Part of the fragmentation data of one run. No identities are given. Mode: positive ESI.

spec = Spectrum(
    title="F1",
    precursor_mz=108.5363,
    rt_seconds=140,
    data=[(79.020, 81), (96.004, 86), (97.030, 25), (97.987, 100), (98.021, 30)]
)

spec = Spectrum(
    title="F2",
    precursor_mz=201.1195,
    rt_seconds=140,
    data=[(95.091, 54), (123.078, 22), (140.107, 100), (140.978, 16), (141.113, 28), (143.989, 24), (147.092, 39), (149.049, 39), (149.066, 51), (157.088, 35), (158.119, 33), (161.045, 33), (164.053, 50), (165.124, 36), (167.069, 27), (170.893, 43), (178.996, 28), (183.103, 31), (189.820, 5), (197.044, 41)]
)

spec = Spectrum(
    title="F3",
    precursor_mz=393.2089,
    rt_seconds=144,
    data=[(130.051, 16), (142.014, 15), (149.022, 34), (207.063, 15), (207.143, 22), (225.049, 15), (229.048, 15), (229.069, 18), (236.148, 15), (261.007, 17), (269.962, 15), (302.173, 22), (303.187, 19), (311.168, 19), (313.220, 17), (316.143, 20), (335.208, 15), (344.063, 19), (348.164, 18), (391.150, 25), (391.207, 18), (393.204, 100)]
)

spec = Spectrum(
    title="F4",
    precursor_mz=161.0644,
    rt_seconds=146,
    data=[(97.968, 21), (99.989, 29), (113.960, 14), (115.081, 42), (117.034, 32), (125.053, 26), (126.876, 15), (137.984, 32), (138.026, 26), (139.051, 37), (139.983, 27), (141.953, 30), (143.065, 30), (145.021, 25), (147.046, 21), (148.057, 21), (161.066, 100)]
)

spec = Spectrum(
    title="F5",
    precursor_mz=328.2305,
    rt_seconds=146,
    data=[(89.064, 24), (105.067, 24), (133.087, 100), (156.076, 27), (168.041, 24), (177.115, 40), (179.044, 29), (181.049, 31), (183.056, 30), (189.127, 35), (200.052, 26), (226.052, 29), (239.145, 28), (244.994, 44), (253.160, 25), (281.165, 24), (283.171, 93), (285.270, 29), (289.973, 24), (303.110, 29), (326.173, 66), (326.235, 26)]
)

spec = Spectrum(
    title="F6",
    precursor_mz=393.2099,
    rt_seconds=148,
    data=[(87.040, 14), (95.046, 11), (107.081, 11), (129.102, 14), (149.039, 14), (200.975, 13), (223.056, 11), (231.092, 11), (232.982, 12), (262.119, 13), (268.094, 13), (277.067, 11), (289.134, 11), (290.068, 14), (322.081, 13), (335.092, 12), (363.243, 18), (378.126, 13), (384.126, 15), (389.239, 11), (391.211, 12), (393.208, 100)]
)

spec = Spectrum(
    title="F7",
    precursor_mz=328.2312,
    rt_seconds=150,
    data=[(89.013, 8), (89.057, 10), (120.084, 9), (123.076, 8), (133.084, 35), (133.105, 10), (148.111, 8), (153.169, 8), (156.073, 9), (177.114, 21), (206.902, 8), (214.145, 9), (221.138, 14), (223.139, 8), (236.955, 9), (263.157, 8), (267.054, 9), (269.075, 9), (283.176, 100), (284.173, 11), (285.183, 13), (328.232, 62)]
)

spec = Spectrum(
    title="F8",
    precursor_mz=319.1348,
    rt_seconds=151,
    data=[(98.096, 12), (137.085, 13), (141.094, 12), (151.070, 12), (171.132, 11), (172.044, 14), (181.019, 12), (198.153, 11), (202.116, 11), (210.100, 13), (211.073, 16), (218.922, 14), (219.039, 14), (236.097, 11), (244.062, 14), (251.919, 18), (270.162, 12), (283.159, 12), (299.106, 12), (305.104, 12), (315.056, 11), (319.133, 100)]
)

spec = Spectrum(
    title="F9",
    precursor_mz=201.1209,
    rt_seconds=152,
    data=[(93.072, 24), (112.111, 30), (117.933, 38), (119.045, 34), (140.105, 100), (144.006, 35), (153.100, 30), (155.109, 41), (157.081, 42), (158.120, 60), (158.958, 32), (159.982, 25), (162.015, 38), (166.091, 29), (177.987, 29), (178.991, 34), (182.076, 37), (182.156, 26), (183.105, 27), (184.028, 34), (189.048, 26), (194.108, 41)]
)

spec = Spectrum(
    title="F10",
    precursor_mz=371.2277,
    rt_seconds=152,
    data=[(84.089, 28), (89.059, 44), (116.069, 24), (117.097, 28), (121.040, 46), (129.057, 32), (133.085, 76), (139.171, 27), (172.088, 25), (177.104, 26), (178.117, 26), (211.099, 25), (218.260, 35), (223.142, 26), (283.170, 46), (301.007, 28), (309.142, 28), (327.198, 48), (337.181, 25), (355.199, 25), (369.170, 32), (371.230, 100)]
)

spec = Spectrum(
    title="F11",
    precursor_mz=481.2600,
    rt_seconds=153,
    data=[(153.049, 16), (170.070, 15), (195.101, 14), (197.091, 25), (209.077, 12), (219.072, 13), (221.077, 12), (242.211, 11), (243.050, 12), (244.080, 11), (261.069, 13), (281.134, 15), (291.071, 22), (296.071, 15), (300.190, 15), (307.128, 13), (311.116, 12), (359.102, 13), (371.212, 15), (440.187, 13), (462.228, 11), (481.259, 100)]
)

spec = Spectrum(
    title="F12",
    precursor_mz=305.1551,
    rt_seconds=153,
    data=[(79.110, 25), (97.004, 27), (97.067, 30), (97.991, 25), (135.017, 25), (137.059, 31), (138.059, 30), (146.077, 25), (159.113, 44), (161.062, 70), (168.134, 33), (205.011, 25), (218.084, 39), (219.019, 28), (243.134, 27), (265.069, 30), (268.120, 29), (277.117, 31), (282.119, 25), (282.160, 34), (291.064, 30), (305.160, 100)]
)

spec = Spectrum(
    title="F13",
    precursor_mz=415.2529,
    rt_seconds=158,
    data=[(89.059, 65), (133.083, 89), (138.981, 39), (171.077, 39), (173.976, 35), (175.115, 35), (177.113, 95), (178.085, 35), (185.035, 36), (198.156, 42), (202.105, 35), (209.090, 37), (219.045, 37), (221.157, 36), (246.097, 38), (261.049, 38), (293.205, 38), (328.221, 38), (345.115, 39), (371.229, 66), (381.167, 36), (415.249, 100)]
)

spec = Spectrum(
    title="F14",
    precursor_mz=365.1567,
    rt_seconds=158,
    data=[(185.130, 23), (191.043, 15), (191.062, 15), (208.068, 13), (212.119, 13), (213.038, 13), (215.112, 12), (216.098, 13), (224.081, 13), (241.024, 17), (243.103, 16), (263.115, 16), (268.127, 13), (277.173, 15), (278.107, 15), (317.116, 15), (324.221, 13), (327.177, 13), (347.312, 13), (349.122, 15), (363.162, 38), (365.157, 100)]
)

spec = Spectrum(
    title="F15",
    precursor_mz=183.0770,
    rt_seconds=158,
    data=[(95.048, 6), (105.036, 5), (125.056, 6), (139.051, 6), (139.103, 5), (141.959, 10), (143.060, 6), (143.994, 6), (145.015, 11), (146.933, 6), (148.057, 15), (151.043, 6), (152.062, 6), (153.056, 17), (153.982, 6), (154.022, 8), (159.972, 13), (161.064, 27), (161.093, 7), (169.061, 5), (180.059, 5), (183.077, 100)]
)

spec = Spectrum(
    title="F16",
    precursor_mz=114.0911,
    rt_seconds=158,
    data=[(97.075, 12), (114.092, 100)]
)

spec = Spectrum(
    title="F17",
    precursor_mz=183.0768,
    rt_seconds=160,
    data=[(97.968, 5), (100.987, 2), (117.037, 2), (122.040, 3), (123.083, 2), (126.042, 5), (131.976, 2), (139.051, 8), (143.960, 2), (151.080, 2), (159.053, 3), (159.949, 2), (159.969, 2), (160.080, 2), (161.063, 27), (163.024, 4), (165.114, 2), (171.033, 2), (174.062, 2), (180.019, 3), (181.033, 3), (183.077, 100)]
)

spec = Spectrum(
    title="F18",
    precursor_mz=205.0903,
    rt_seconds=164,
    data=[(95.084, 4), (118.997, 5), (123.082, 6), (139.050, 9), (141.090, 9), (143.077, 5), (151.071, 4), (152.059, 7), (155.067, 6), (161.063, 10), (169.088, 5), (170.109, 4), (175.084, 5), (182.811, 5), (182.878, 5), (183.075, 11), (184.082, 4), (187.093, 14), (188.098, 4), (189.044, 4), (195.081, 7), (205.089, 100)]
)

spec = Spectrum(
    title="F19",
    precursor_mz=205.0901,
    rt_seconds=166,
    data=[(123.073, 2), (148.056, 2), (151.053, 2), (157.073, 3), (160.058, 2), (161.062, 7), (162.022, 2), (177.123, 3), (181.060, 2), (181.952, 2), (182.073, 2), (183.074, 15), (184.079, 2), (186.073, 3), (187.097, 2), (188.106, 2), (189.034, 2), (193.062, 2), (195.057, 2), (195.090, 3), (199.052, 2), (205.091, 100)]
)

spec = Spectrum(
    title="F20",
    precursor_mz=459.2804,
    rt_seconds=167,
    data=[(81.067, 20), (89.058, 44), (131.068, 18), (133.086, 33), (157.081, 18), (175.100, 22), (177.114, 35), (198.971, 19), (201.122, 19), (203.038, 18), (254.141, 22), (259.081, 20), (277.117, 43), (293.171, 24), (299.154, 19), (343.131, 18), (348.027, 34), (352.184, 19), (379.752, 19), (415.256, 41), (430.172, 21), (459.285, 100)]
)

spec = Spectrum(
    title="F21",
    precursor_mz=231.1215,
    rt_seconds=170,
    data=[(83.083, 59), (93.080, 59), (97.989, 47), (141.053, 45), (142.033, 52), (147.167, 50), (157.086, 83), (158.084, 49), (168.106, 56), (168.131, 55), (170.075, 76), (184.101, 63), (188.065, 57), (195.098, 51), (196.129, 50), (213.114, 100), (213.142, 62), (214.078, 53), (214.142, 57), (215.133, 50), (222.124, 64), (227.061, 55)]
)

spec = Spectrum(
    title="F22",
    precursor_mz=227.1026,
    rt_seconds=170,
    data=[(93.072, 7), (95.046, 5), (123.080, 5), (125.091, 5), (143.999, 6), (151.075, 7), (160.969, 6), (164.048, 6), (169.081, 8), (174.083, 8), (181.103, 6), (181.957, 6), (183.075, 11), (189.045, 7), (191.145, 5), (193.107, 7), (205.088, 13), (207.056, 5), (209.081, 9), (217.070, 7), (220.123, 5), (227.103, 100)]
)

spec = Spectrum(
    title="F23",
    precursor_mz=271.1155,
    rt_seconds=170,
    data=[(93.068, 15), (101.021, 14), (121.064, 14), (121.097, 16), (133.095, 14), (151.109, 21), (158.102, 14), (168.118, 19), (170.992, 15), (175.055, 18), (179.140, 17), (183.085, 14), (192.111, 14), (193.060, 17), (201.051, 16), (205.088, 16), (211.151, 19), (214.081, 14), (224.162, 14), (250.076, 16), (258.093, 16), (271.116, 100)]
)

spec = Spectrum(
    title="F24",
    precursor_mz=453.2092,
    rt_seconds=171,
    data=[(109.103, 8), (117.067, 8), (123.045, 8), (139.079, 9), (149.064, 9), (207.034, 8), (212.116, 8), (228.053, 9), (279.092, 8), (286.167, 9), (294.151, 9), (315.076, 9), (343.160, 9), (347.156, 9), (398.195, 8), (400.707, 8), (407.854, 8), (420.708, 8), (436.956, 9), (449.422, 8), (451.214, 71), (453.210, 100)]
)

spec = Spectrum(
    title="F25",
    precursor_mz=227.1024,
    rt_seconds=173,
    data=[(99.041, 39), (108.052, 33), (113.021, 34), (121.036, 39), (124.958, 39), (140.144, 36), (141.090, 53), (149.059, 37), (150.136, 36), (151.075, 41), (161.034, 35), (167.107, 44), (177.091, 44), (179.009, 33), (182.131, 41), (183.088, 45), (191.143, 47), (209.081, 43), (209.153, 49), (210.083, 40), (211.091, 34), (227.104, 100)]
)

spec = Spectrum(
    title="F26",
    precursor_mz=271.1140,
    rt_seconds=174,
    data=[(114.051, 11), (121.040, 11), (144.046, 16), (162.050, 11), (191.114, 12), (195.039, 12), (209.093, 11), (211.001, 14), (217.066, 12), (218.108, 11), (225.165, 13), (229.060, 20), (229.212, 11), (231.058, 14), (233.062, 11), (235.075, 11), (247.022, 31), (249.057, 12), (255.163, 11), (259.086, 12), (260.060, 14), (271.116, 100)]
)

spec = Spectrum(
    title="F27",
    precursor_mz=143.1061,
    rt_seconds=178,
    data=[(79.027, 43), (83.084, 28), (84.053, 22), (84.960, 31), (97.099, 62), (97.995, 22), (101.097, 33), (110.031, 30), (110.074, 35), (120.019, 32), (120.056, 36), (124.955, 22), (125.062, 28), (125.095, 100), (125.991, 29), (126.040, 30), (126.101, 29), (126.871, 21), (130.026, 21), (130.961, 27), (132.044, 33), (143.108, 55)]
)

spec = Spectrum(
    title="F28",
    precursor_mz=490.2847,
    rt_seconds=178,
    data=[(103.039, 55), (120.080, 33), (137.063, 31), (165.070, 34), (175.073, 32), (219.127, 35), (224.090, 35), (238.104, 31), (240.111, 34), (255.125, 31), (277.096, 36), (289.935, 33), (294.097, 31), (341.229, 31), (370.955, 34), (382.168, 43), (437.176, 37), (447.746, 33), (473.257, 46), (475.770, 35), (488.286, 39), (490.280, 100)]
)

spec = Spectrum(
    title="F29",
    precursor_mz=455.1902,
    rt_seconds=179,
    data=[(114.096, 7), (125.095, 6), (151.051, 8), (170.075, 7), (228.163, 8), (237.050, 6), (239.087, 100), (240.091, 13), (241.153, 6), (271.123, 6), (321.175, 6), (322.244, 10), (345.140, 12), (363.152, 8), (404.145, 8), (406.406, 6), (413.069, 7), (419.183, 8), (437.201, 16), (437.342, 7), (453.210, 6), (453.337, 22)]
)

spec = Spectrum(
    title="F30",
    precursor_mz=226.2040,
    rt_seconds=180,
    data=[(123.083, 10), (123.113, 23), (137.092, 10), (139.117, 11), (141.098, 11), (144.087, 10), (149.092, 13), (151.070, 10), (163.079, 10), (164.099, 13), (165.978, 11), (166.104, 11), (167.102, 13), (189.133, 12), (193.165, 10), (202.084, 10), (207.134, 10), (208.105, 13), (209.151, 15), (210.152, 10), (211.174, 15), (226.203, 100)]
)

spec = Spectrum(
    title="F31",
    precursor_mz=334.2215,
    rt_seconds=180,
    data=[(119.089, 45), (133.097, 45), (143.063, 48), (143.101, 39), (149.060, 91), (163.110, 41), (189.040, 40), (194.150, 50), (205.097, 43), (221.150, 38), (223.160, 45), (228.117, 42), (272.172, 46), (273.124, 43), (274.170, 46), (297.204, 42), (298.200, 100), (299.216, 38), (315.130, 40), (316.203, 64), (323.070, 42), (334.218, 45)]
)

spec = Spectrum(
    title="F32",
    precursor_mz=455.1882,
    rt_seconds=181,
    data=[(95.995, 4), (104.996, 3), (120.080, 3), (149.195, 3), (156.083, 3), (177.062, 3), (223.097, 4), (226.208, 3), (228.163, 4), (238.986, 3), (239.049, 6), (239.088, 100), (240.092, 12), (263.144, 3), (277.153, 3), (296.074, 3), (329.057, 4), (339.196, 3), (348.695, 3), (351.194, 5), (403.215, 3), (453.342, 11)]
)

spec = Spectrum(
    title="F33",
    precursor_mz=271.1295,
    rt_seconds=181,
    data=[(109.111, 12), (111.080, 12), (120.084, 9), (141.084, 11), (142.099, 9), (157.076, 10), (163.021, 9), (176.117, 11), (181.090, 10), (189.046, 15), (194.122, 10), (197.119, 11), (211.070, 9), (228.111, 12), (233.065, 14), (233.091, 9), (249.115, 11), (250.070, 10), (253.100, 11), (259.116, 10), (269.049, 9), (271.130, 100)]
)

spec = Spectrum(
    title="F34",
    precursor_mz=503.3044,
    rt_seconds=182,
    data=[(81.033, 35), (133.087, 95), (134.092, 43), (175.118, 50), (177.110, 100), (178.117, 69), (193.071, 39), (209.154, 40), (243.063, 35), (249.101, 37), (261.113, 35), (261.144, 35), (265.136, 38), (275.089, 34), (319.073, 37), (350.107, 37), (371.231, 51), (464.722, 36), (465.168, 36), (480.334, 37), (487.223, 37), (503.300, 67)]
)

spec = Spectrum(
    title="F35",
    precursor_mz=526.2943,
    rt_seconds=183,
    data=[(89.059, 38), (139.049, 50), (179.076, 35), (181.051, 38), (193.107, 33), (219.110, 51), (223.119, 34), (240.110, 34), (258.134, 36), (260.956, 34), (271.127, 36), (310.174, 41), (312.141, 42), (314.143, 37), (327.124, 54), (356.110, 39), (390.154, 46), (399.114, 35), (429.121, 37), (442.141, 42), (491.288, 36), (526.296, 100)]
)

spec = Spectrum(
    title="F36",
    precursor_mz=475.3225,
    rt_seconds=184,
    data=[(84.049, 24), (103.075, 49), (110.070, 38), (143.082, 31), (177.057, 25), (177.109, 29), (192.075, 27), (193.057, 25), (200.153, 30), (211.113, 27), (223.078, 32), (227.123, 27), (283.172, 27), (284.126, 26), (293.154, 24), (294.148, 25), (419.511, 38), (435.034, 28), (439.245, 24), (457.255, 46), (473.265, 32), (475.323, 100)]
)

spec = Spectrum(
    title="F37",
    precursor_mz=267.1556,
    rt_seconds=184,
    data=[(93.067, 24), (95.048, 21), (115.069, 23), (118.097, 29), (130.103, 19), (136.074, 25), (156.971, 27), (159.083, 21), (159.113, 20), (186.105, 25), (187.069, 21), (187.967, 21), (207.097, 23), (231.102, 24), (248.131, 25), (249.110, 52), (250.145, 26), (251.188, 19), (252.181, 20), (257.062, 20), (257.244, 25), (267.159, 100)]
)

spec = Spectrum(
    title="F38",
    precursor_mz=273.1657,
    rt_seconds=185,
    data=[(89.058, 9), (100.112, 3), (102.069, 7), (133.085, 12), (134.087, 3), (140.049, 3), (142.998, 3), (155.100, 8), (173.125, 3), (177.115, 3), (181.047, 6), (186.078, 3), (211.165, 3), (215.094, 3), (216.122, 4), (242.059, 3), (252.076, 3), (253.094, 3), (254.069, 3), (256.069, 3), (269.078, 3), (273.166, 100)]
)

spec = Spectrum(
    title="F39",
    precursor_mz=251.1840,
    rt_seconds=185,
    data=[(94.934, 41), (99.077, 48), (115.075, 41), (116.972, 46), (117.090, 86), (118.102, 56), (119.080, 48), (121.062, 54), (127.040, 54), (127.080, 41), (132.062, 41), (135.101, 95), (157.021, 53), (165.093, 48), (175.134, 100), (178.098, 43), (180.104, 48), (193.151, 44), (207.097, 42), (209.093, 45), (232.098, 45), (238.089, 63)]
)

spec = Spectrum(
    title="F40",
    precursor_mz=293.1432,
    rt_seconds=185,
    data=[(89.058, 9), (102.094, 13), (108.991, 9), (140.106, 9), (155.072, 10), (161.070, 14), (193.138, 10), (202.100, 14), (209.216, 8), (210.117, 12), (210.830, 10), (221.118, 9), (232.100, 9), (234.079, 13), (234.797, 9), (241.114, 8), (257.161, 9), (259.782, 9), (271.125, 15), (274.168, 9), (277.106, 19), (293.141, 100)]
)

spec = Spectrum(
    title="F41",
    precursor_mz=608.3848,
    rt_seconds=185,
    data=[(89.058, 28), (133.085, 28), (177.112, 16), (181.040, 19), (205.122, 17), (227.112, 15), (236.149, 16), (249.101, 15), (307.146, 29), (313.128, 17), (351.101, 17), (365.139, 23), (481.214, 17), (504.438, 17), (548.806, 16), (567.587, 17), (591.356, 30), (592.354, 25), (606.314, 16), (606.355, 18), (606.846, 16), (608.390, 100)]
)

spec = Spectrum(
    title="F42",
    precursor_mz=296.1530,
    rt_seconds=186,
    data=[(88.882, 18), (89.059, 38), (101.061, 18), (117.071, 17), (132.053, 17), (133.080, 32), (133.086, 26), (143.903, 16), (146.091, 17), (155.099, 17), (161.087, 17), (165.121, 17), (172.109, 22), (177.107, 16), (185.114, 16), (186.159, 17), (189.138, 16), (199.077, 17), (239.084, 21), (254.053, 17), (279.177, 25), (296.154, 100)]
)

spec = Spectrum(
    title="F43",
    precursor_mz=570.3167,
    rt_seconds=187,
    data=[(123.043, 21), (167.061, 19), (167.130, 22), (177.065, 19), (181.047, 37), (192.125, 18), (222.225, 18), (266.067, 21), (278.170, 20), (294.121, 19), (309.156, 32), (335.656, 24), (337.160, 20), (343.104, 20), (354.233, 20), (364.658, 20), (376.150, 22), (378.037, 19), (402.182, 20), (439.691, 19), (452.720, 20), (570.317, 100)]
)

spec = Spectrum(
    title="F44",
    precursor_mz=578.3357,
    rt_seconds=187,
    data=[(103.041, 38), (133.086, 19), (133.104, 16), (134.092, 19), (165.063, 15), (181.060, 14), (191.091, 15), (207.066, 15), (207.149, 18), (214.125, 16), (222.160, 17), (282.163, 14), (287.091, 14), (293.130, 14), (307.104, 14), (315.095, 14), (327.200, 15), (337.107, 15), (492.902, 19), (522.833, 21), (561.315, 69), (578.329, 100)]
)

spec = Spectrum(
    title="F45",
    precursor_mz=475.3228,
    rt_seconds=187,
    data=[(87.046, 7), (89.060, 9), (120.102, 6), (137.058, 6), (147.075, 9), (210.146, 6), (219.086, 6), (236.097, 6), (266.145, 7), (271.084, 6), (279.139, 9), (297.155, 9), (334.139, 7), (414.020, 7), (419.149, 8), (421.243, 9), (457.250, 6), (457.300, 7), (466.150, 7), (472.265, 7), (473.774, 7), (475.323, 100)]
)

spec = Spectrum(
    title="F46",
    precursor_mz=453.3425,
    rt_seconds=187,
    data=[(119.076, 11), (128.070, 12), (147.050, 12), (182.147, 19), (207.083, 11), (210.151, 11), (226.185, 24), (239.089, 20), (239.133, 17), (245.190, 11), (251.127, 11), (267.210, 12), (299.130, 14), (372.193, 12), (391.209, 12), (419.195, 11), (434.218, 11), (435.329, 22), (436.330, 22), (451.177, 18), (451.238, 23), (453.343, 100)]
)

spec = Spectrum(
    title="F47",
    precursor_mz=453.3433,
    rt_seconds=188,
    data=[(87.042, 13), (93.070, 21), (100.111, 15), (172.106, 13), (207.060, 13), (209.160, 17), (210.147, 20), (213.105, 13), (241.080, 13), (250.149, 15), (283.162, 13), (303.069, 13), (309.219, 13), (322.088, 14), (323.102, 13), (332.151, 13), (336.230, 13), (358.252, 14), (435.333, 15), (436.344, 15), (451.235, 13), (453.344, 100)]
)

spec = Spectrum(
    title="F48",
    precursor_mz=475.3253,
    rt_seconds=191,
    data=[(99.045, 6), (103.075, 5), (107.084, 6), (123.087, 6), (129.069, 7), (133.093, 6), (148.102, 5), (163.102, 6), (165.076, 5), (173.073, 6), (187.143, 6), (198.083, 6), (204.099, 5), (211.066, 6), (212.035, 6), (245.069, 6), (261.827, 6), (385.164, 7), (430.012, 6), (455.194, 5), (460.140, 6), (475.325, 100)]
)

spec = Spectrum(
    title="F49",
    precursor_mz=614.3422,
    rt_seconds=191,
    data=[(86.058, 35), (140.076, 41), (156.079, 38), (256.095, 59), (256.996, 37), (267.165, 55), (309.137, 61), (312.208, 35), (321.079, 35), (336.225, 37), (339.173, 49), (351.175, 64), (359.178, 42), (361.172, 38), (372.136, 41), (380.671, 37), (391.235, 37), (444.150, 35), (507.260, 35), (595.169, 45), (612.314, 45), (614.349, 100)]
)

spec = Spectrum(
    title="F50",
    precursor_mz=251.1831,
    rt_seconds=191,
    data=[(117.087, 60), (118.099, 72), (129.098, 55), (139.047, 100), (161.095, 56), (162.022, 54), (163.018, 63), (165.071, 73), (169.125, 57), (171.033, 58), (175.137, 57), (189.166, 66), (190.151, 60), (191.097, 57), (191.117, 63), (193.081, 66), (202.113, 76), (215.135, 55), (220.006, 71), (221.057, 59), (242.103, 73), (242.159, 63)]
)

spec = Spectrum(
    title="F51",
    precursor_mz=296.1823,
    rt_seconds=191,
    data=[(93.068, 38), (109.103, 34), (110.077, 35), (111.040, 36), (111.080, 43), (115.039, 45), (120.095, 38), (139.046, 39), (172.118, 39), (187.120, 100), (189.125, 36), (209.162, 35), (217.130, 61), (218.093, 36), (218.134, 35), (219.019, 36), (228.149, 35), (251.185, 54), (258.119, 35), (263.038, 38), (267.113, 41), (280.128, 43)]
)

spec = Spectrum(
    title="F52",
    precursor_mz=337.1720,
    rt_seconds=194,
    data=[(121.042, 31), (121.062, 32), (133.083, 28), (137.092, 21), (139.051, 23), (139.113, 47), (155.094, 41), (166.092, 22), (188.103, 23), (201.127, 23), (210.111, 38), (218.087, 20), (232.133, 25), (245.071, 21), (251.077, 26), (274.173, 20), (315.144, 20), (319.101, 22), (321.132, 21), (329.190, 38), (335.162, 35), (337.176, 100)]
)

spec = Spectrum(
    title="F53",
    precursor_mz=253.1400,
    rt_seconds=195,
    data=[(83.086, 22), (86.060, 24), (101.059, 21), (145.052, 22), (155.076, 22), (156.031, 22), (159.002, 26), (169.081, 24), (179.046, 20), (190.071, 26), (191.177, 22), (195.098, 26), (197.110, 23), (200.032, 21), (201.082, 26), (202.081, 29), (219.093, 22), (225.106, 21), (231.098, 24), (237.157, 36), (242.118, 25), (253.140, 100)]
)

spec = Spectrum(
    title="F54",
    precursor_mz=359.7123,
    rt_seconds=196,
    data=[(89.061, 51), (133.087, 97), (144.077, 55), (146.080, 72), (161.120, 37), (166.088, 93), (177.110, 52), (188.103, 100), (210.115, 49), (218.102, 44), (221.138, 43), (232.131, 53), (233.071, 51), (252.089, 43), (254.141, 33), (293.143, 33), (301.174, 44), (321.124, 55), (340.709, 44), (343.156, 37), (351.192, 73), (351.712, 42)]
)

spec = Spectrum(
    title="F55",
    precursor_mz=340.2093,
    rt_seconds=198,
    data=[(89.059, 100), (102.072, 69), (121.039, 59), (133.085, 87), (151.073, 68), (155.099, 59), (161.123, 59), (164.110, 66), (185.143, 61), (189.110, 62), (189.126, 68), (195.128, 68), (197.099, 65), (199.117, 64), (221.135, 66), (288.786, 67), (303.167, 59), (305.193, 59), (305.229, 59), (326.243, 77), (338.196, 73), (340.207, 91)]
)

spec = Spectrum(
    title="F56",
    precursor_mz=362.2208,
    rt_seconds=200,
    data=[(87.042, 13), (89.061, 61), (102.067, 17), (111.073, 16), (113.098, 15), (124.077, 13), (133.086, 100), (146.095, 9), (147.080, 14), (155.096, 18), (163.070, 11), (175.089, 12), (177.110, 45), (178.115, 17), (199.125, 19), (221.138, 55), (263.083, 11), (300.178, 11), (326.225, 10), (340.709, 9), (360.200, 36), (362.223, 20)]
)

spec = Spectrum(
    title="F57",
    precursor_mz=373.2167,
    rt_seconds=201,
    data=[(75.053, 36), (89.066, 39), (105.072, 38), (126.083, 34), (130.078, 37), (131.084, 37), (134.088, 37), (135.121, 100), (144.085, 43), (171.984, 35), (177.111, 46), (188.104, 34), (196.049, 39), (211.168, 98), (232.128, 59), (243.120, 42), (272.041, 41), (293.103, 32), (300.142, 34), (309.195, 33), (355.211, 39), (371.254, 46)]
)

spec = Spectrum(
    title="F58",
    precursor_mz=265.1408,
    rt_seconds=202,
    data=[(85.100, 22), (87.044, 22), (109.096, 19), (112.986, 22), (130.094, 30), (133.118, 21), (135.118, 19), (155.111, 24), (171.122, 19), (173.119, 25), (204.107, 23), (206.091, 23), (207.171, 19), (209.119, 25), (218.066, 20), (223.124, 22), (229.162, 23), (231.165, 25), (246.086, 19), (251.092, 21), (256.132, 23), (265.142, 100)]
)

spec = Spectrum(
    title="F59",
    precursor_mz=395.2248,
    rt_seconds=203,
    data=[(89.060, 84), (102.065, 56), (117.088, 34), (133.082, 100), (144.075, 33), (146.093, 37), (166.085, 40), (177.109, 29), (188.099, 37), (206.105, 29), (207.123, 29), (210.110, 53), (221.115, 37), (239.143, 37), (255.144, 30), (305.145, 31), (335.230, 34), (351.201, 51), (377.184, 29), (384.739, 32), (392.812, 31), (393.203, 47)]
)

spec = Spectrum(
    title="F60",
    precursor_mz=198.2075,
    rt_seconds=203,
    data=[(107.081, 11), (111.116, 10), (119.084, 12), (125.033, 15), (125.129, 15), (126.130, 15), (135.118, 10), (137.054, 15), (137.094, 8), (140.141, 31), (140.167, 16), (140.817, 7), (141.142, 28), (143.070, 15), (145.103, 14), (151.104, 16), (159.972, 13), (165.091, 17), (177.060, 19), (180.077, 20), (198.208, 100)]
)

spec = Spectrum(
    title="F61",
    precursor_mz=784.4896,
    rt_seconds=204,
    data=[(103.041, 45), (109.101, 36), (133.086, 51), (177.057, 40), (202.975, 35), (212.113, 38), (213.044, 32), (269.062, 35), (281.228, 35), (291.023, 40), (291.133, 38), (353.225, 50), (379.093, 35), (418.200, 39), (428.281, 33), (481.236, 36), (483.349, 33), (487.663, 38), (537.235, 41), (723.265, 36), (782.445, 34), (784.496, 100)]
)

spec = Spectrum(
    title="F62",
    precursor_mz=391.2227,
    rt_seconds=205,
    data=[(80.056, 37), (124.087, 38), (128.084, 33), (135.077, 36), (146.098, 36), (164.102, 69), (177.105, 43), (182.116, 32), (184.169, 38), (197.135, 32), (205.128, 53), (207.099, 100), (207.136, 40), (221.133, 35), (258.080, 33), (259.091, 34), (265.167, 40), (284.113, 37), (321.183, 34), (373.207, 35), (389.215, 42), (391.219, 89)]
)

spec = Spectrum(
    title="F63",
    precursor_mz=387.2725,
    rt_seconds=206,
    data=[(107.974, 3), (115.090, 3), (127.069, 3), (133.019, 3), (163.069, 3), (166.091, 3), (172.124, 3), (173.074, 3), (178.119, 13), (195.088, 3), (199.047, 3), (205.131, 100), (205.183, 3), (206.131, 17), (292.141, 3), (299.725, 3), (301.114, 3), (352.832, 4), (368.212, 3), (369.249, 5), (385.148, 10), (385.234, 9)]
)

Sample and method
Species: Homo sapiens
Instrument: maXis
Preparation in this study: Moist swabs (50% ethanol) extracted in ethanol-water 1:1; reverse phase C18 LC, positive electrospray on a maXis Impact HD QTOF; amitriptyline as internal standard.
Sample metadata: method: C18 reverse phase, ESI positive, maXis Impact HD; clinical group: healthy; extract: ethanol-water (1:1); material: skin swab, palm
Title: Forensic study, swabs of hands and objects, 80 volunteers.
Keywords: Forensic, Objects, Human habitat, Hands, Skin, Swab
